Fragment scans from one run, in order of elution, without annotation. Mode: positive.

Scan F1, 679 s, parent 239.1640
main peaks: 115.0518, 116.0539, 117.0477, 120.0499, 129.0578, 130.0559, 141.0489, 145.0739, 154.0640, 155.0731, 181.0742, 182.0888, 195.0778
other peaks: 96.0802, 105.0450, 123.0511, 157.0761, 168.0625

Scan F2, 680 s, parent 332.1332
main peaks: 105.0717, 113.0110, 118.0609, 121.0781, 130.0427, 142.0670, 257.1050, 258.1097, 259.1201, 260.1276, 261.1241, 269.0932, 271.1136, 277.1065, 314.1226, 315.1426, 316.1022, 330.1912

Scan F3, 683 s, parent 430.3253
main peaks: 412.3151, 430.3286
other peaks: 98.0871, 105.0832, 108.0492, 133.0964, 260.2402, 267.1469, 271.2060, 285.1555, 313.0878, 370.3036, 382.2987, 396.3137, 398.3035, 413.3197, 428.1809, 428.3178

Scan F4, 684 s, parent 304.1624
main peaks: 91.0508, 96.0799, 105.0262, 113.0139, 113.1037, 117.0666, 118.0554, 120.0409, 127.0544, 133.0504, 146.0596, 169.0886, 212.1143, 274.0920, 285.1333, 286.2669, 302.1589, 302.2679

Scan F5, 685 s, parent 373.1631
main peaks: 108.0477, 130.0617, 327.1477, 355.2959, 371.1781
other peaks: 91.0507, 103.0463, 121.0687, 131.0613, 270.0990, 273.0578, 299.0560, 313.1254, 353.1724, 354.2061, 355.1505, 356.1945, 356.2651

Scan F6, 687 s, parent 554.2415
main peaks: 132.0985, 255.1201, 266.0745, 267.1042, 277.0803, 293.0776, 317.1092, 319.0929, 345.1375, 346.1775, 352.0979, 399.1482, 457.1559, 491.2397, 538.1204, 551.2430, 552.2160, 554.2337

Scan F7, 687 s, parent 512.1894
main peaks: 107.0742, 146.0922, 259.0684, 261.1477, 272.1369, 277.1380, 284.1393, 290.1036, 295.0642, 324.0608, 353.1433, 418.1231, 474.2264, 475.2129, 479.2880, 480.2875, 494.1713, 510.2670

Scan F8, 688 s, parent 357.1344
main peaks: 91.0471, 93.0800, 111.0664, 126.0428, 201.0626, 227.0795, 271.1130, 278.0878, 293.1109, 308.0927, 313.1035, 321.1240, 325.1577, 339.1448, 340.1955, 341.1711, 342.9870, 355.2652

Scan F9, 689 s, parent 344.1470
main peaks: 91.0491, 117.0329, 119.0459, 145.0244
other peaks: 89.0325, 92.0554, 103.0514, 105.0290, 106.0476, 108.0631, 118.0327, 134.0330, 149.0557, 151.0744, 177.0558, 178.0524, 325.1104, 344.1520

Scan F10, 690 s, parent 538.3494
main peaks: 538.3550
other peaks: 117.0740, 134.1095, 136.0514, 275.1300, 287.1162, 306.0998, 329.1059, 330.1232, 333.0915, 358.1227, 361.0805, 408.2655, 413.2399, 425.1161, 470.0206, 494.1385, 536.2268

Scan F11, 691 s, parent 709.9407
main peaks: 344.1477, 365.1866, 366.1270, 367.1369, 369.2283, 403.1732, 414.3324, 707.4334, 707.5898
other peaks: 288.1240, 323.2621, 326.1082, 368.1155, 371.1000, 375.1359, 398.2163, 412.3102, 431.3546

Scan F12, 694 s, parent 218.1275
main peaks: 91.0498, 92.0354, 97.0992, 103.0565, 105.0329, 107.0556, 112.0799, 115.0519, 117.0687, 121.0081, 121.0730, 129.0715, 130.0568, 147.0633, 148.0320, 150.0752, 174.0771, 206.8744

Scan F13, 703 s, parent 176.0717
main peaks: 91.0441, 99.0051, 102.0427, 105.0658, 109.0867, 117.0521

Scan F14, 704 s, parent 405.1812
main peaks: 283.1067, 284.1043
other peaks: 95.0812, 104.0496, 108.0475, 176.0955, 261.0242, 270.0699, 288.0847, 305.1152, 322.1506, 332.1393, 345.0765, 358.1815, 370.2247, 386.1241, 387.2332, 403.2931

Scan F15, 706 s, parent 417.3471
main peaks: 98.0937, 415.3388, 417.3516
other peaks: 91.0506, 99.0980, 121.0237, 129.0478, 130.0622, 146.0754, 148.0667, 254.0932, 275.0775, 291.1589, 302.1006, 398.3428, 399.3363, 414.3303, 415.2155

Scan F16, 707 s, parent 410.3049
main peaks: 98.0928, 410.3025
other peaks: 99.0952, 105.0691, 107.0808, 109.0929, 260.2361, 288.1767, 289.1498, 363.1788, 391.1627, 392.2631, 394.1113, 394.2744, 395.2748, 396.2792, 397.2908, 408.2766

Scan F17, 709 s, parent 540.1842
main peaks: 88.0687, 116.0682, 158.0580, 269.0864, 292.0525, 301.1029, 323.0925, 332.0926, 333.0717, 341.1151, 365.1238, 394.1090, 421.1472, 426.1184, 453.1422, 506.1741, 537.3331, 538.3839

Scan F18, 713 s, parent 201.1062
main peaks: 90.0419, 91.0483, 103.0512, 105.0672, 107.0508, 115.0527, 116.0627, 118.0402, 119.0411, 120.0472, 132.0730, 133.0626, 157.0720, 173.1055
other peaks: 104.0453, 106.0348, 117.0641, 142.1558

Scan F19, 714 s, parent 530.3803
main peaks: 398.3410, 530.3806
other peaks: 98.0943, 179.1197, 288.1079, 299.0886, 319.0599, 366.1273, 371.1439, 399.3443, 400.3439, 453.0486, 476.3481, 478.2903, 497.1813, 510.2201, 512.1786, 528.3466

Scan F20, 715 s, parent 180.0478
main peaks: 103.0490, 105.0671, 106.0728, 109.0134, 109.0609
other peaks: 91.0598, 97.0095, 107.0656, 109.9966, 110.0810, 119.0300, 124.0926, 131.0596, 132.0525, 135.0799, 137.0125, 164.0419, 165.0210

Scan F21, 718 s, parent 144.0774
main peaks: 112.0234, 113.0366, 114.0552, 114.1525, 117.0646, 126.0332, 127.0388

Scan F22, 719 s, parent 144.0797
main peaks: 89.0082, 112.0203, 113.0308, 114.0238, 115.0829, 116.0547, 126.0268

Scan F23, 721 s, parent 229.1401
main peaks: 107.0492, 121.0727, 122.0812, 123.0879
other peaks: 89.0325, 94.0631, 95.0527, 96.0676, 104.0540, 105.0330, 108.0539, 115.0540, 116.0609, 128.0463, 130.0650, 135.0891, 143.0746, 173.0887

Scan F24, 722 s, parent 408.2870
main peaks: 408.2876
other peaks: 91.0519, 105.0699, 117.0629, 118.0618, 136.0737, 137.0786, 138.0889, 280.1211, 378.2403, 379.2437, 392.2544, 393.2595, 406.2701

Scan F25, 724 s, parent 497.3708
main peaks: 497.3700
other peaks: 95.0534, 98.0929, 111.0571, 116.0500, 278.0947, 367.3216, 369.3649, 380.3228, 383.3001, 385.1260, 398.3354, 406.1857, 419.2308, 460.1370, 481.2135, 489.6886, 495.1697

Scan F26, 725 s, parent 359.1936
main peaks: 107.0506, 113.0625, 122.0811, 123.0851, 144.0847, 296.0995, 341.1494, 342.1958, 357.1450, 359.1937
other peaks: 94.0615, 106.0679, 115.0684, 131.0714, 133.0810, 136.0695, 277.1228, 327.1290

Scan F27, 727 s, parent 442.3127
main peaks: 105.0654, 353.2482, 354.2587, 371.2540, 389.2777, 440.3319
other peaks: 91.0531, 99.8715, 259.1408, 295.1911, 313.1335, 339.0790, 352.2209, 372.2526, 383.1835, 410.2113, 424.0996, 427.1213

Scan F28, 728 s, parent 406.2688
main peaks: 406.2704
other peaks: 105.0644, 110.0540, 117.0622, 118.0645, 119.1064, 136.0738, 255.1613, 264.0930, 337.2430, 348.2138, 349.2229, 372.1327, 373.1824, 378.2415, 390.2534, 392.2573, 393.2455

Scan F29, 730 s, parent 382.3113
main peaks: 105.0618, 274.1032, 365.1963, 382.3090
other peaks: 95.0124, 107.0520, 110.0299, 112.0781, 114.0889, 264.1083, 282.1153, 296.2115, 314.1258, 349.2068, 352.1457, 363.3092, 364.0859, 380.1715

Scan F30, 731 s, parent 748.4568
main peaks: 748.4627
other peaks: 110.0554, 126.0328, 284.1080, 329.1624, 342.1149, 345.0884, 348.0071, 412.3007, 415.3388, 443.3035, 445.1401, 446.1648, 469.1409, 477.1696, 602.4091, 730.4177, 746.4370

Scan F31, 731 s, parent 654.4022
main peaks: 105.0854, 377.1573, 619.3796, 620.3744, 654.3990
other peaks: 91.0494, 133.0710, 294.1152, 307.1584, 309.1003, 327.1929, 334.1158, 360.1548, 425.1773, 449.1062, 505.6720, 528.2844, 621.3882

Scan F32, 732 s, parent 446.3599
main peaks: 444.3794, 446.3554
other peaks: 99.1010, 123.0492, 125.0722, 126.1183, 260.0991, 272.1586, 301.0970, 309.1501, 313.1122, 364.2468, 381.1764, 388.1182, 414.3477, 427.2164, 443.9171, 444.2099

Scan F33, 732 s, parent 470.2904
main peaks: 147.0383, 259.1928, 267.0934, 278.0915, 303.1728, 338.1814, 352.1213, 352.3594, 378.1527, 385.1589, 391.2489, 426.2036, 434.1817, 435.2576, 451.1884, 453.2685, 467.1982, 468.2377

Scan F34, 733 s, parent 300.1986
main peaks: 94.0734, 105.0720, 121.0293, 122.0616, 129.0531, 130.0609, 143.0836, 256.1003, 258.0834, 267.0800, 270.1008, 271.0982, 280.1414, 282.1088, 283.2013, 284.1219, 285.1279, 298.1943

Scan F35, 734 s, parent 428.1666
main peaks: 426.3284, 428.1702
other peaks: 98.0950, 105.0673, 107.0598, 156.1179, 265.1456, 268.1336, 311.1564, 322.1141, 366.3156, 368.0789, 401.3247, 409.2935, 410.2998, 411.1482, 412.3456, 426.1509

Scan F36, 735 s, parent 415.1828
main peaks: 91.0508, 98.0918, 108.0265, 120.0816, 269.1327, 301.0776, 305.1992, 371.1104, 382.3079, 397.1741, 398.3469, 399.1009, 413.2010, 413.3205, 415.1868
other peaks: 95.0056, 275.0909, 281.1150

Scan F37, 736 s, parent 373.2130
main peaks: 107.0442, 108.0625, 110.0841, 283.2023, 294.2505, 308.1693, 311.1112, 312.1076, 313.1341, 322.0442, 327.1588, 354.1831, 355.1790, 355.4131, 356.1385, 357.1776, 371.1948, 373.2095

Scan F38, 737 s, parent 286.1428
main peaks: 91.0463, 95.0626, 98.0539, 99.0426, 105.0646, 109.0617, 112.0844, 116.0534, 117.0442, 120.0400, 124.0543, 146.0719, 150.1198, 163.0880, 173.1196, 175.1431, 245.1320, 284.1247

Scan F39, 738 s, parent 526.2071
main peaks: 100.0705, 114.0881, 273.1245, 290.2102, 329.1621, 361.1477, 366.1714, 442.1399, 506.1345, 523.3077, 524.2961, 526.2017
other peaks: 95.0376, 158.1155, 269.0648, 298.1052, 315.1900, 408.0710

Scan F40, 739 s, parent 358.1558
main peaks: 108.0600, 109.0686, 137.1026, 248.0866, 267.0555, 277.1092, 298.1488, 301.0697, 307.2117, 315.2377, 318.1562, 325.1212, 326.1336, 339.1583, 341.1150, 342.2071, 343.1463, 356.1966

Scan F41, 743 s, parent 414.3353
main peaks: 414.3340
other peaks: 94.0586, 98.0927, 99.0947, 105.0721, 108.0743, 136.1148, 150.1250, 378.3083, 380.2819, 396.1159, 396.3197, 397.3231, 398.3353, 399.3346, 412.2020, 412.3242

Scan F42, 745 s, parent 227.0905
main peaks: 91.0469, 102.0428, 103.0518, 107.0477, 110.0548, 113.0405, 115.0535, 117.0557, 119.0523, 128.0540, 129.0513, 130.0677, 140.0481, 153.0595, 155.0592, 157.0647, 167.0768, 169.9701

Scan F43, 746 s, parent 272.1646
main peaks: 91.0481, 95.0452, 103.0536, 105.0709, 106.0675, 107.0786, 108.0714, 110.0091, 110.0674, 115.0577, 117.0556, 121.0712, 122.0508, 126.0359, 136.0982, 137.0671, 254.1661, 256.0638

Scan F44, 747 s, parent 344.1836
main peaks: 344.1803
other peaks: 104.0434, 105.0730, 120.0463, 139.0549, 171.0124, 267.1148, 273.1733, 277.0990, 282.1047, 283.1484, 295.1102, 296.1007, 313.1617, 314.1646, 327.0134, 327.2869, 342.1647

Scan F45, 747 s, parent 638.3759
main peaks: 272.1609, 295.1537, 315.1500, 316.1132, 317.1019, 344.1911, 345.1687, 355.1542, 577.3173, 621.3416, 622.3560, 636.3653
other peaks: 91.0537, 123.0198, 299.1046, 381.0973, 457.2253, 635.4788

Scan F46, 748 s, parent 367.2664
main peaks: 120.0424, 122.0560, 172.1638, 264.0995, 272.1588, 273.2032, 277.1102, 281.1243, 296.1186, 304.2354, 321.1248, 335.1274, 348.0932, 348.1795, 349.1794, 350.1237, 351.2414, 365.1592

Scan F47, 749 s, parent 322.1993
main peaks: 122.0576, 136.0777, 260.1691, 272.1612, 273.1704
other peaks: 93.0541, 105.0694, 109.0430, 110.0604, 115.0500, 121.1000, 123.0613, 131.0552, 146.0589, 147.0734, 148.0774, 274.1589, 305.1440

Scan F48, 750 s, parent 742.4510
main peaks: 290.1818, 315.1320, 344.1774, 707.4229, 708.4172, 740.4003, 742.4547
other peaks: 107.1107, 123.0563, 142.0940, 394.3109, 395.2285, 463.8385, 499.1304, 558.2303, 601.2509, 734.5749, 740.1885

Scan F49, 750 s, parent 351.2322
main peaks: 103.0517, 108.0997, 113.1222, 115.0513, 122.0612, 130.0620, 136.0795, 254.1269, 258.1388, 276.1797, 280.1529, 286.1381, 292.1938, 306.1404, 321.1731, 333.0945, 335.3260, 349.2089

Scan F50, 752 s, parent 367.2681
main peaks: 105.0644, 117.0875, 133.0625, 147.0721, 265.0919, 280.1784, 285.1144, 291.0651, 293.1994, 295.0563, 300.1230, 302.1084, 309.2197, 333.2282, 350.1447, 351.2343, 365.1486, 365.3906

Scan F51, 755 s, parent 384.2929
main peaks: 117.0881, 367.2684, 382.2931
other peaks: 95.0413, 99.0837, 101.0226, 105.0543, 108.0792, 118.0859, 127.0158, 130.0623, 258.1020, 262.1480, 263.1768, 291.2138, 323.1366, 368.2579, 381.2234

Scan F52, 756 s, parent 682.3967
main peaks: 121.0614, 289.0623, 291.1582, 295.1556, 327.2006, 364.1077, 372.0359, 373.0451, 383.2133, 404.0781, 408.1717, 437.1035, 486.2678, 625.2456, 663.6550, 665.3545, 666.3757, 667.2462

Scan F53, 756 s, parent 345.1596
main peaks: 105.0692, 343.1823, 345.1606
other peaks: 103.0485, 104.0449, 106.0709, 108.0442, 111.0977, 118.0823, 120.0343, 121.0625, 265.9990, 273.1783, 325.1207, 326.1605, 327.0836, 327.2469, 328.1022

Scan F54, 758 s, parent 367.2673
main peaks: 94.0182, 95.0854, 105.0715, 117.0858, 122.0291, 130.0703, 290.1857, 302.1451, 305.1909, 319.1187, 320.1454, 321.2227, 324.0507, 325.2174, 329.0935, 332.1685, 349.0924, 365.1999

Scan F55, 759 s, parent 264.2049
main peaks: 103.0464, 105.0645, 112.0217, 113.0343, 128.0431, 135.0872, 144.0554, 264.2072
other peaks: 91.0510, 97.0122, 99.0273, 107.0389, 126.0276, 129.0322, 134.0909, 143.0753, 163.1235, 262.1322

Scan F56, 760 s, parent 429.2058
main peaks: 91.0544, 121.0681, 130.0615, 141.0067, 265.0699, 285.1401, 291.2024, 292.2032, 293.2005, 311.1483, 312.1667, 328.1810, 356.2831, 398.3387, 410.2996, 412.3094, 427.2153, 427.3112

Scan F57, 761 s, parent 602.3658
main peaks: 259.1421, 260.1154, 290.0826, 303.1920, 304.2115, 307.1012, 326.1787, 347.2067, 348.1993, 370.1721, 391.2130, 479.2650, 508.3039, 567.3328, 568.3384, 569.3101, 585.3336, 588.3801

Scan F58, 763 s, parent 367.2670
main peaks: 95.0843, 97.0451, 105.0642, 261.1135, 279.1080, 290.1309, 294.0741, 305.2912, 306.0925, 309.0902, 315.1953, 320.1230, 322.1146, 331.1988, 345.1540, 350.2169, 351.1163, 365.1443

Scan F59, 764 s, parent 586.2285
main peaks: 98.0919, 105.0684, 107.0861, 131.0360, 155.0741, 174.1077, 260.0838, 260.1729, 275.0846, 334.1556, 335.2571, 375.1845, 377.1078, 420.1003, 423.3643, 448.1086, 475.4639, 540.2253

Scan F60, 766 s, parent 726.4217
main peaks: 93.0373, 118.0627, 121.0652, 282.1219, 294.2185, 296.1130, 399.3177, 432.2339, 433.9934, 485.1848, 620.2400, 656.3264, 678.3295, 680.2286, 709.4027, 710.4011, 724.2548, 724.4186

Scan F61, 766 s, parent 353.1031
main peaks: 295.0513, 310.0792, 351.2045, 353.1078
other peaks: 95.0408, 105.0670, 106.0370, 109.0991, 119.0838, 253.0533, 281.0402, 296.1229, 307.0970, 307.2166, 308.2361, 334.1220, 338.0676, 351.0979

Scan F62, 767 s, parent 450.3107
main peaks: 414.3311, 415.3413, 450.3109
other peaks: 91.0582, 98.0915, 287.1454, 288.1196, 306.1313, 335.2656, 383.2950, 398.2992, 400.3271, 412.2531, 416.3325, 430.1660, 431.2404, 434.1263, 448.2824

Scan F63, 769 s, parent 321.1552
main peaks: 105.0663, 130.0646, 321.1567
other peaks: 92.0499, 103.0514, 106.0744, 129.0574, 132.0509, 133.0484, 155.0530, 158.0722, 254.1068, 261.0763, 263.1141, 279.1376, 302.1211, 303.1098, 319.0898

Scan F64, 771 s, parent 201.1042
main peaks: 90.9823, 91.0489, 97.0391, 103.0418, 104.0547, 105.0534, 109.9640, 111.0706, 114.0436, 115.0504, 117.0545, 118.0412, 119.0328, 127.8844, 142.0467, 144.9778, 156.1192
other peaks: 103.1185

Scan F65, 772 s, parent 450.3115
main peaks: 98.0899, 414.3341, 415.3398, 448.2805, 450.3078
other peaks: 99.0410, 137.0401, 139.0246, 264.0827, 303.1174, 306.1186, 323.0867, 328.1097, 351.1927, 398.2883, 412.3107, 417.2001, 430.2292

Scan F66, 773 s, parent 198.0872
main peaks: 75.9245, 91.0471, 94.0517, 96.0507, 104.0477, 112.0387, 113.0412, 122.0720, 128.0551, 136.0320, 141.0375, 154.0640
other peaks: 103.0599, 106.0655, 107.0449, 121.0646, 155.0725, 156.0355

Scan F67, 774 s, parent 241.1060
main peaks: 115.0555, 140.0479
other peaks: 102.0831, 116.0528, 121.0410, 131.0414, 139.0546, 141.0562, 142.0589, 143.0672, 166.0591, 167.0614, 168.0669, 169.0685, 193.0795, 211.0885, 212.0814, 217.1100

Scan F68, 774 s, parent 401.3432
main peaks: 98.0927, 399.3449
other peaks: 99.0962, 126.1255, 383.3126, 398.3405, 401.3484

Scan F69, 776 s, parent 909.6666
main peaks: 398.3408, 399.3436, 400.3460
other peaks: 401.3498

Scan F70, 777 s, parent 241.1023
main peaks: 115.0529, 140.0535, 167.0592, 211.0843
other peaks: 93.0742, 113.0413, 114.0380, 116.0425, 121.0694, 124.0594, 131.0515, 141.0466, 166.0513, 168.0756, 181.0661, 186.0791, 193.1076, 213.0656

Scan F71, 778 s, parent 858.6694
main peaks: 398.3432, 399.3450
other peaks: 265.0935, 301.1182, 331.1694, 345.1516, 383.3280, 386.2135, 399.9547, 400.3539, 411.2295, 456.0130, 493.0283, 505.1761, 519.2144, 532.1705, 582.1569, 773.9258

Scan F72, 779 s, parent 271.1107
main peaks: 115.0526, 117.0545, 128.0591, 129.0685, 130.0696, 142.0671, 169.0827, 257.0886, 258.0923
other peaks: 116.0602, 131.0771, 139.0557, 140.0474, 141.0522, 143.0637, 156.0736, 183.0949, 229.1017

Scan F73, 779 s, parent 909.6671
main peaks: 398.3408, 399.3443, 400.3472
other peaks: 401.3540

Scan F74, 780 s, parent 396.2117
main peaks: 98.0937, 126.1253
other peaks: 99.0952, 105.0676, 107.0832, 109.0984, 119.0834, 121.0991, 131.0836, 133.0988, 143.0829, 145.0991, 147.1149, 150.1266, 157.0997, 159.1153, 382.3081, 383.3142

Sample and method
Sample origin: Bacillus velezensis
Mass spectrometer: micrOTOF-Q II
Preparation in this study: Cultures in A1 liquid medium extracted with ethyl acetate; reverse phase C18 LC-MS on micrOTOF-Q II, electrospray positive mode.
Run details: material: bacterial culture extract; medium: A1 liquid medium; extract: ethyl acetate; insecticidal activity class: C; method: C18 reverse phase, ESI positive, micrOTOF-Q II
Title: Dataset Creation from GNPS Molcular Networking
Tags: Marine, Bacteria
Accession: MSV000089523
